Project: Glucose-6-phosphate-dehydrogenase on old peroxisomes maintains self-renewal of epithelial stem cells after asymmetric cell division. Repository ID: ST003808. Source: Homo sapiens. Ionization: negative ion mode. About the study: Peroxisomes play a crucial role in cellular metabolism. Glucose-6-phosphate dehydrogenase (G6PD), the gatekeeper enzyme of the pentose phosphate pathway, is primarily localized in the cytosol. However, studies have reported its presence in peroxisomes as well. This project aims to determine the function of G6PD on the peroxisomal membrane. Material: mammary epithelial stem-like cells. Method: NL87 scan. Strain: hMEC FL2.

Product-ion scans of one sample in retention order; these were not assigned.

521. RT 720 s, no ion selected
-----
| 701.700 | 39 |
| 704.400 | 39 |
| 711.500 | 39 |
| 750.900 | 39 |
| 762.300 | 45 |
| 769.600 | 39 |
| 786.200 | 65 |
| 788.400 | 100 |
| 789.200 | 75 |
| 790.200 | 40 |
| 800.200 | 39 |
| 806.500 | 39 |
| 815.200 | 67 |
| 848.500 | 39 |
| 858.400 | 39 |
| 887.900 | 39 |
| 897.900 | 39 |
| 901.800 | 39 |
| 907.700 | 39 |
| 917.600 | 39 |
-----

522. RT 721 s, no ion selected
-----
| 716.100 | 18 |
| 724.900 | 18 |
| 738.600 | 18 |
| 744.800 | 18 |
| 745.800 | 18 |
| 747.500 | 24 |
| 764.700 | 30 |
| 774.300 | 18 |
| 786.500 | 32 |
| 788.100 | 100 |
| 788.600 | 82 |
| 789.300 | 44 |
| 789.800 | 25 |
| 794.100 | 18 |
| 795.100 | 18 |
| 817.600 | 26 |
| 872.900 | 18 |
| 876.400 | 18 |
| 880.100 | 18 |
| 892.700 | 19 |
-----

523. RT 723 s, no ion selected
-----
| 701.100 | 19 |
| 719.800 | 19 |
| 720.900 | 19 |
| 730.700 | 19 |
| 733.400 | 19 |
| 739.500 | 19 |
| 743.200 | 19 |
| 753.300 | 27 |
| 786.600 | 34 |
| 788.200 | 100 |
| 788.700 | 69 |
| 789.700 | 79 |
| 790.500 | 41 |
| 818.400 | 19 |
| 835.600 | 19 |
| 839.300 | 19 |
| 841.800 | 19 |
| 848.000 | 19 |
| 864.800 | 31 |
| 877.400 | 19 |
-----

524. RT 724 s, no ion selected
-----
| 741.800 | 11 |
| 747.400 | 9 |
| 753.100 | 10 |
| 775.000 | 10 |
| 787.200 | 9 |
| 788.500 | 100 |
| 789.500 | 56 |
| 790.500 | 23 |
| 791.800 | 10 |
| 794.600 | 6 |
| 797.300 | 6 |
| 804.400 | 6 |
| 816.400 | 8 |
| 817.100 | 6 |
| 839.800 | 9 |
| 842.800 | 6 |
| 846.300 | 6 |
| 856.200 | 6 |
| 902.000 | 6 |
| 903.100 | 6 |
-----

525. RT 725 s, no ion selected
-----
| 760.300 | 5 |
| 761.000 | 5 |
| 762.500 | 8 |
| 786.600 | 4 |
| 788.500 | 100 |
| 789.600 | 34 |
| 790.400 | 17 |
| 814.800 | 4 |
| 815.700 | 5 |
-----

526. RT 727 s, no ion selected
-----
| 753.400 | 5 |
| 762.500 | 7 |
| 788.300 | 100 |
| 789.400 | 32 |
| 790.500 | 15 |
| 815.100 | 4 |
-----

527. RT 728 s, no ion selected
-----
| 762.700 | 5 |
| 786.400 | 5 |
| 787.200 | 4 |
| 788.500 | 100 |
| 789.500 | 47 |
| 790.600 | 32 |
| 791.300 | 7 |
| 814.400 | 6 |
| 815.600 | 5 |
-----

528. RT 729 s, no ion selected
-----
| 788.400 | 100 |
| 789.400 | 61 |
| 790.600 | 13 |
| 814.400 | 5 |
| 815.500 | 9 |
-----

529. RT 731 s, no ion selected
-----
| 786.700 | 5 |
| 788.400 | 100 |
| 789.400 | 36 |
| 790.600 | 23 |
| 791.800 | 6 |
| 814.500 | 6 |
| 815.500 | 10 |
-----

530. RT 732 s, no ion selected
-----
| 755.100 | 4 |
| 788.600 | 100 |
| 789.400 | 26 |
| 790.500 | 18 |
| 791.500 | 7 |
| 814.600 | 10 |
| 815.600 | 4 |
| 816.300 | 6 |
-----

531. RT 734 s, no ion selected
-----
| 731.300 | 5 |
| 759.000 | 9 |
| 760.500 | 6 |
| 762.500 | 6 |
| 764.500 | 8 |
| 770.500 | 5 |
| 776.800 | 5 |
| 780.800 | 5 |
| 786.000 | 6 |
| 786.800 | 5 |
| 788.600 | 100 |
| 789.600 | 48 |
| 790.400 | 23 |
| 814.700 | 7 |
| 816.300 | 5 |
| 838.700 | 9 |
| 845.900 | 5 |
| 876.500 | 5 |
| 895.300 | 5 |
| 916.000 | 5 |
-----

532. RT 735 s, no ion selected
-----
| 713.500 | 9 |
| 719.700 | 9 |
| 723.400 | 9 |
| 732.300 | 9 |
| 752.000 | 9 |
| 761.800 | 9 |
| 778.900 | 9 |
| 781.500 | 9 |
| 788.300 | 100 |
| 789.600 | 49 |
| 790.600 | 27 |
| 791.200 | 17 |
| 814.700 | 13 |
| 815.300 | 17 |
| 838.100 | 9 |
| 860.400 | 9 |
| 870.400 | 9 |
| 874.100 | 9 |
| 880.100 | 9 |
| 919.600 | 9 |
-----
